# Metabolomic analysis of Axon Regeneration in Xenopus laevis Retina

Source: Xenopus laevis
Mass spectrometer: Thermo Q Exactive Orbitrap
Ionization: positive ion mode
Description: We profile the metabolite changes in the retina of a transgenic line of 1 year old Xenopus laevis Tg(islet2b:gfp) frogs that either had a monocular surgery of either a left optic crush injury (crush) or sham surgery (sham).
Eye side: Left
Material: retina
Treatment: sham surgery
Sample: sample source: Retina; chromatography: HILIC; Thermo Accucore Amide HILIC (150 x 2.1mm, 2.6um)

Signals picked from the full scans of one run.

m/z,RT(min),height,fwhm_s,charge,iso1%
279.092,0.45,1.2e6,4,1,19
352.181,0.45,8.2e5,4,1,26
282.315,0.45,5.8e5,4,-,-
305.302,0.45,5.5e5,4,1,12
217.104,0.45,5.1e5,4,1,8
360.361,0.45,5.0e5,4,-,-
118.123,0.45,4.4e5,4,-,-
273.166,0.45,4.3e5,4,-,-
305.156,0.45,4.2e5,4,-,-
233.200,0.45,4.0e5,4,1,15
132.102,0.45,3.9e5,4,-,-
125.107,0.45,3.4e5,4,-,-
139.123,0.45,3.0e5,4,-,-
144.982,0.45,2.5e5,5,-,-
228.268,0.45,2.2e5,7,-,-
313.197,0.45,2.0e5,5,-,-
155.144,0.45,1.9e5,4,-,-
493.312,0.45,1.9e5,10,-,-
365.156,0.45,1.8e5,5,-,-
409.182,0.45,1.8e5,10,-,-
277.113,0.45,1.8e5,5,-,-
160.133,0.45,1.6e5,4,-,-
553.312,0.45,1.6e5,4,-,-
119.118,0.45,1.6e5,12,-,-
215.125,0.45,1.6e5,13,-,-
318.278,0.45,1.5e5,13,-,-
631.299,0.45,1.5e5,4,-,-
296.294,0.45,1.5e5,10,-,-
321.130,0.45,1.5e5,12,-,-
208.117,0.45,1.5e5,13,-,-
337.145,0.54,1.7e6,8,1,19
118.086,0.54,1.6e6,7,-,-
353.184,0.54,1.1e6,8,-,-
215.125,0.54,1.0e6,3,-,-
208.117,0.54,7.0e5,7,-,-
240.180,0.54,6.4e5,3,-,-
478.291,0.54,5.9e5,8,-,-
182.190,0.54,5.5e5,8,-,-
195.122,0.54,4.8e5,7,-,-
173.078,0.54,4.7e5,7,-,-
122.096,0.54,4.2e5,3,-,-
285.327,0.54,4.2e5,6,-,-
439.220,0.54,3.7e5,7,-,-
274.170,0.54,3.5e5,9,-,-
120.081,0.54,3.3e5,3,-,-
342.101,0.54,3.3e5,7,-,-
425.286,0.54,3.1e5,3,-,-
205.190,0.54,3.1e5,8,-,-
239.148,0.54,2.8e5,8,-,-
428.336,0.54,2.6e5,8,-,-
296.242,0.54,2.6e5,8,-,-
336.273,0.54,2.6e5,8,-,-
218.107,0.54,2.5e5,7,-,-
156.042,0.54,2.3e5,7,-,-
262.133,0.54,2.1e5,8,-,-
210.133,0.54,2.0e5,3,-,-
347.129,0.54,1.8e5,12,-,-
301.074,0.54,1.8e5,13,-,-
183.162,0.54,1.7e5,7,-,-
226.951,0.54,1.6e5,8,-,-
477.308,0.54,1.6e5,8,-,-
317.048,0.54,1.4e5,12,-,-
284.338,0.59,9.1e5,4,-,-
132.003,0.59,8.5e5,7,-,-
284.337,0.59,6.2e5,9,-,-
314.304,0.59,5.7e5,8,-,-
121.974,0.59,4.2e5,4,-,-
251.184,0.59,3.9e5,7,-,-
374.340,0.59,3.9e5,4,1,35
550.348,0.59,3.4e5,6,-,-
462.296,0.59,2.9e5,9,-,-
268.211,0.59,2.7e5,7,-,-
405.052,0.59,2.7e5,8,-,-
90.977,0.59,2.7e5,7,-,-
400.304,0.59,2.6e5,9,-,-
511.084,0.59,2.4e5,5,-,-
104.992,0.59,2.4e5,6,-,-
250.200,0.59,2.2e5,8,-,-
303.140,0.59,2.2e5,7,-,-
525.286,0.59,2.1e5,8,-,-
479.295,0.59,2.1e5,5,-,-
391.192,0.59,2.1e5,9,-,-
172.979,0.59,2.0e5,8,-,-
294.278,0.59,1.9e5,8,-,-
629.312,0.59,1.9e5,7,-,-
388.392,0.59,1.9e5,10,-,-
284.347,0.59,1.8e5,8,-,-
356.315,0.59,1.7e5,8,-,-
334.286,0.59,1.7e5,10,-,-
284.257,0.59,1.7e5,5,-,-
153.128,0.59,1.6e5,7,-,-
276.268,0.59,1.6e5,8,-,-
830.499,0.59,1.5e5,5,-,-
159.112,0.59,1.5e5,10,-,-
460.310,0.59,1.5e5,8,-,-
195.149,0.59,1.5e5,7,-,-
316.320,0.59,1.4e5,7,-,-
550.626,0.59,1.4e5,7,-,-
125.107,0.62,2.1e6,8,1,6
139.123,0.62,2.1e6,5,1,8
576.408,0.62,2.0e6,8,1,28
388.253,0.62,1.9e6,8,1,13
349.182,0.62,1.9e6,5,1,16
300.201,0.62,1.9e6,8,1,10
346.309,0.62,1.9e6,8,1,24
610.369,0.62,1.8e6,8,1,29
597.338,0.62,1.8e6,5,1,32
365.156,0.62,1.8e6,5,1,13
155.144,0.62,1.7e6,8,-,-
116.107,0.62,1.6e6,5,-,-
620.435,0.62,1.6e6,6,1,34
587.272,0.62,1.6e6,5,1,29
409.182,0.62,1.6e6,5,1,14
566.343,0.62,1.6e6,8,1,34
228.268,0.62,1.5e6,5,1,15
553.312,0.62,1.4e6,5,1,37
160.133,0.62,1.4e6,5,-,-
641.364,0.62,1.4e6,5,1,28
342.335,0.62,1.4e6,5,1,31
631.299,0.62,1.4e6,5,1,30
280.096,0.62,1.4e6,8,-,-
493.312,0.62,1.4e6,6,1,30
331.208,0.62,1.3e6,5,1,16
277.113,0.62,1.3e6,8,1,15
153.138,0.62,1.3e6,5,-,-
144.982,0.62,1.3e6,8,-,-
488.356,0.62,1.3e6,8,1,26
119.118,0.62,1.3e6,8,-,-
326.377,0.62,1.2e6,6,1,23
509.286,0.62,1.2e6,5,1,21
321.130,0.62,1.2e6,5,1,21
522.317,0.62,1.2e6,8,1,34
432.279,0.62,1.2e6,8,1,25
313.197,0.62,1.2e6,8,1,21
318.278,0.62,1.2e6,5,1,19
393.208,0.62,1.1e6,8,1,14
312.288,0.62,1.1e6,5,-,-
81.045,0.62,1.1e6,6,-,-
270.278,0.62,1.1e6,5,1,14
449.286,0.62,1.1e6,5,1,18
94.065,0.62,1.1e6,4,-,-
654.395,0.62,1.1e6,8,1,51
675.325,0.62,1.0e6,6,1,50
296.294,0.62,1.0e6,8,1,21
453.208,0.62,1.0e6,6,-,-
196.205,0.62,9.8e5,8,1,17
123.079,0.62,9.8e5,6,-,-
141.138,0.62,9.7e5,5,-,-
698.422,0.62,9.6e5,8,1,45
100.112,0.62,9.6e5,5,-,-
527.273,0.62,9.5e5,8,1,22
543.247,0.62,9.4e5,8,1,26
685.390,0.62,9.3e5,5,1,41
111.092,0.62,9.3e5,5,-,-
664.460,0.62,9.2e5,8,1,61
444.330,0.62,9.0e5,5,1,24
719.351,0.62,9.0e5,5,1,29
476.305,0.62,8.9e5,8,-,-
87.092,0.62,8.8e5,5,-,-
277.104,0.62,8.8e5,5,-,-
106.065,0.62,8.7e5,5,-,-
537.338,0.62,8.6e5,6,1,32
368.351,0.62,8.5e5,5,1,25
242.283,0.62,8.3e5,5,-,-
101.107,0.62,8.2e5,4,-,-
571.299,0.62,8.2e5,5,1,30
108.081,0.62,8.2e5,4,-,-
483.247,0.62,8.0e5,8,1,31
81.988,0.62,7.9e5,4,-,-
328.232,0.62,7.9e5,8,1,23
414.335,0.62,7.9e5,8,1,36
129.138,0.62,7.8e5,4,-,-
121.016,0.62,7.7e5,5,-,-
371.091,0.62,7.5e5,5,1,21
130.159,0.62,7.3e5,8,-,-
212.148,0.62,7.1e5,8,-,-
437.234,0.62,7.0e5,8,1,27
581.364,0.62,7.0e5,5,1,26
340.320,0.62,7.0e5,5,-,-
146.980,0.62,6.7e5,5,-,-
150.127,0.62,6.6e5,8,-,-
742.448,0.62,6.5e5,5,1,38
233.078,0.62,6.4e5,8,-,-
302.283,0.62,6.3e5,5,-,-
497.234,0.62,6.3e5,4,1,27
348.325,0.62,6.1e5,8,-,-
368.424,0.62,5.9e5,5,-,-
729.416,0.62,5.9e5,5,1,32
270.314,0.62,5.9e5,5,-,-
71.073,0.62,5.9e5,7,-,-
472.361,0.62,5.8e5,9,-,-
255.156,0.62,5.5e5,8,-,-
308.242,0.62,5.5e5,8,-,-
499.220,0.62,5.5e5,5,-,-
615.325,0.62,5.4e5,6,1,28
366.291,0.62,5.4e5,8,-,-
330.314,0.62,5.4e5,6,-,-
136.112,0.62,5.4e5,4,-,-
708.487,0.62,5.3e5,8,1,41
338.259,0.62,5.3e5,8,-,-
114.128,0.62,5.3e5,5,-,-
313.320,0.62,5.2e5,5,-,-
763.377,0.62,5.2e5,5,-,-
520.331,0.62,5.2e5,8,1,24
254.283,0.62,5.1e5,5,-,-
127.123,0.62,5.1e5,8,-,-
312.361,0.62,5.1e5,4,-,-
659.351,0.62,4.9e5,4,1,36
285.289,0.62,4.9e5,5,-,-
279.083,0.62,4.9e5,8,-,-
625.390,0.62,4.9e5,8,1,39
495.089,0.62,4.9e5,5,-,-
74.072,0.62,4.7e5,6,-,-
465.260,0.62,4.7e5,6,-,-
193.181,0.62,4.6e5,4,-,-
506.323,0.62,4.5e5,5,1,36
280.299,0.62,4.5e5,7,-,-
158.153,0.62,4.4e5,8,-,-
85.076,0.62,4.3e5,4,-,-
172.169,0.62,4.3e5,4,-,-
372.258,0.62,4.2e5,9,-,-
405.259,0.62,4.2e5,8,-,-
516.387,0.62,4.2e5,5,-,-
228.231,0.62,4.1e5,5,-,-
541.260,0.62,4.1e5,4,-,-
272.294,0.62,4.0e5,5,-,-
786.474,0.62,4.0e5,8,1,30
186.185,0.62,3.9e5,4,-,-
752.513,0.62,3.9e5,5,-,-
188.164,0.62,3.8e5,8,-,-
200.200,0.62,3.7e5,6,-,-
174.148,0.62,3.7e5,9,-,-
387.086,0.62,3.6e5,9,-,-
258.278,0.62,3.6e5,5,-,-
585.286,0.62,3.6e5,4,-,-
479.094,0.62,3.5e5,6,-,-
97.076,0.62,3.5e5,7,-,-
703.377,0.62,3.5e5,6,-,-
155.154,0.62,3.4e5,4,-,-
481.260,0.62,3.4e5,8,-,-
172.133,0.62,3.3e5,6,-,-
564.357,0.62,3.3e5,4,-,-
242.247,0.62,3.3e5,7,-,-
71.082,0.62,3.2e5,8,-,-
116.143,0.62,3.2e5,5,-,-
165.138,0.62,3.2e5,5,-,-
144.138,0.62,3.1e5,5,-,-
117.102,0.62,3.1e5,5,-,-
389.249,0.62,3.1e5,5,-,-
202.179,0.62,3.1e5,9,-,-
214.216,0.62,3.1e5,5,-,-
148.133,0.62,3.0e5,6,-,-
115.123,0.62,3.0e5,5,-,-
434.265,0.62,3.0e5,8,-,-
560.414,0.62,3.0e5,5,-,-
669.416,0.62,2.9e5,5,-,-
807.402,0.62,2.9e5,4,-,-
370.366,0.62,2.9e5,4,-,-
114.066,0.62,2.7e5,5,-,-
416.284,0.62,2.7e5,8,-,-
347.182,0.62,2.7e5,7,-,-
299.305,0.62,2.6e5,8,-,-
271.273,0.62,2.6e5,8,-,-
501.218,0.62,2.6e5,4,-,-
148.096,0.62,2.6e5,7,-,-
128.143,0.62,2.5e5,4,-,-
74.096,0.62,2.5e5,4,-,-
773.441,0.62,2.5e5,6,-,-
169.169,0.62,2.5e5,4,-,-
90.092,0.62,2.5e5,4,-,-
141.102,0.62,2.4e5,5,-,-
181.133,0.62,2.4e5,4,-,-
277.076,0.62,2.4e5,8,-,-
480.288,0.62,2.4e5,8,-,-
99.092,0.62,2.4e5,7,-,-
328.320,0.62,2.3e5,9,-,-
130.122,0.62,2.2e5,8,-,-
713.442,0.62,2.2e5,7,-,-
169.133,0.62,2.2e5,5,-,-
158.117,0.62,2.2e5,7,-,-
164.143,0.62,2.1e5,9,-,-
145.133,0.62,2.1e5,4,-,-
140.068,0.62,2.1e5,4,-,-
315.307,0.62,2.1e5,6,-,-
124.075,0.62,2.0e5,4,-,-
240.966,0.62,2.0e5,4,-,-
796.538,0.62,2.0e5,4,-,-
455.194,0.62,2.0e5,8,-,-
202.143,0.62,2.0e5,5,-,-
340.356,0.62,2.0e5,4,-,-
222.169,0.62,2.0e5,8,-,-
326.252,0.62,2.0e5,5,-,-
594.374,0.62,1.9e5,8,-,-
604.439,0.62,1.9e5,6,-,-
526.429,0.62,1.9e5,8,-,-
143.117,0.62,1.8e5,9,-,-
608.383,0.62,1.8e5,8,-,-
162.127,0.62,1.8e5,7,-,-
280.190,0.62,1.8e5,4,-,-
289.140,0.62,1.7e5,4,-,-
270.242,0.62,1.7e5,6,-,-
240.268,0.62,1.6e5,10,-,-
200.164,0.62,1.6e5,7,-,-
421.233,0.62,1.5e5,4,-,-
184.112,0.62,1.5e5,8,-,-
373.218,0.62,1.5e5,9,-,-
368.288,0.62,1.5e5,4,-,-
259.114,0.62,1.5e5,6,-,-
340.392,0.62,1.4e5,5,-,-
245.135,0.62,1.4e5,7,-,-
196.144,0.62,1.4e5,5,-,-
123.971,0.62,1.4e5,6,-,-
212.200,0.62,1.4e5,8,-,-
638.400,0.62,1.4e5,10,-,-
113.107,0.66,6.2e5,3,-,-
453.166,0.73,2.8e5,3,-,-
146.117,0.74,2.0e6,4,1,7
279.092,0.74,1.9e6,3,1,19
83.061,0.74,1.5e6,4,1,5
167.154,0.74,1.4e6,4,-,-
88.112,0.74,1.2e6,4,1,5
79.990,0.74,8.9e5,4,-,-
352.181,0.74,7.2e5,4,1,24
360.361,0.74,6.3e5,4,1,29
305.156,0.74,6.0e5,4,1,14
318.291,0.74,5.3e5,4,1,18
203.175,0.74,5.2e5,4,-,-
261.130,0.74,4.9e5,4,-,-
353.144,0.74,4.9e5,4,1,28
263.088,0.74,4.9e5,4,-,-
273.166,0.74,4.3e5,4,-,-
324.150,0.74,4.2e5,4,1,23
233.200,0.74,3.9e5,4,-,-
87.100,0.74,3.9e5,4,-,-
576.409,0.74,3.8e5,4,1,27
118.123,0.74,3.8e5,4,-,-
532.382,0.74,3.7e5,4,1,20
337.145,0.74,3.6e5,4,1,34
597.338,0.74,3.5e5,4,1,27
344.227,0.74,3.5e5,4,1,17
300.201,0.74,3.5e5,4,-,-
388.253,0.74,3.4e5,4,1,18
429.371,0.74,3.4e5,3,1,36
349.182,0.74,3.4e5,4,-,-
346.309,0.74,3.2e5,4,1,26
432.279,0.74,3.2e5,4,-,-
132.102,0.74,3.2e5,4,-,-
566.344,0.74,3.2e5,4,1,25
620.435,0.74,3.1e5,4,-,-
393.208,0.74,3.1e5,4,-,-
610.370,0.74,3.0e5,4,1,34
125.107,0.74,3.0e5,4,-,-
553.312,0.74,2.9e5,4,-,-
631.299,0.74,2.8e5,4,1,26
587.273,0.74,2.8e5,4,-,-
654.396,0.74,2.7e5,4,1,32
488.356,0.74,2.7e5,3,1,38
409.182,0.74,2.7e5,4,-,-
641.364,0.74,2.7e5,4,1,39
144.982,0.74,2.6e5,4,-,-
321.130,0.74,2.6e5,4,-,-
118.086,0.74,2.6e5,4,-,-
527.273,0.74,2.5e5,4,1,30
318.278,0.74,2.5e5,4,-,-
228.268,0.74,2.4e5,4,-,-
522.318,0.74,2.4e5,4,1,28
155.144,0.74,2.4e5,4,-,-
326.377,0.74,2.3e5,4,-,-
139.123,0.74,2.2e5,4,-,-
95.061,0.74,2.2e5,4,-,-
277.113,0.74,2.2e5,4,-,-
296.294,0.74,2.1e5,4,-,-
449.286,0.74,2.1e5,4,-,-
453.208,0.74,2.0e5,4,-,-
314.304,0.74,1.9e5,4,-,-
664.461,0.74,1.9e5,4,1,31
698.422,0.74,1.9e5,4,1,45
543.247,0.74,1.9e5,4,-,-
301.328,0.74,1.9e5,4,-,-
160.133,0.74,1.9e5,4,-,-
444.330,0.74,1.8e5,4,-,-
141.138,0.74,1.8e5,4,-,-
277.104,0.74,1.8e5,4,-,-
675.325,0.74,1.8e5,4,-,-
116.107,0.74,1.7e5,4,-,-
476.305,0.74,1.7e5,4,-,-
312.288,0.74,1.6e5,4,-,-
87.092,0.74,1.6e5,4,-,-
270.278,0.74,1.6e5,4,-,-
437.234,0.74,1.6e5,4,-,-
69.045,0.74,1.6e5,4,-,-
348.325,0.74,1.5e5,4,-,-
81.045,0.74,1.5e5,4,-,-
571.299,0.74,1.5e5,4,-,-
153.138,0.74,1.5e5,4,-,-
719.351,0.74,1.5e5,4,-,-
123.079,0.74,1.4e5,4,-,-
366.291,0.74,1.4e5,4,-,-
121.016,0.74,1.4e5,4,-,-
520.331,0.74,1.4e5,4,1,20
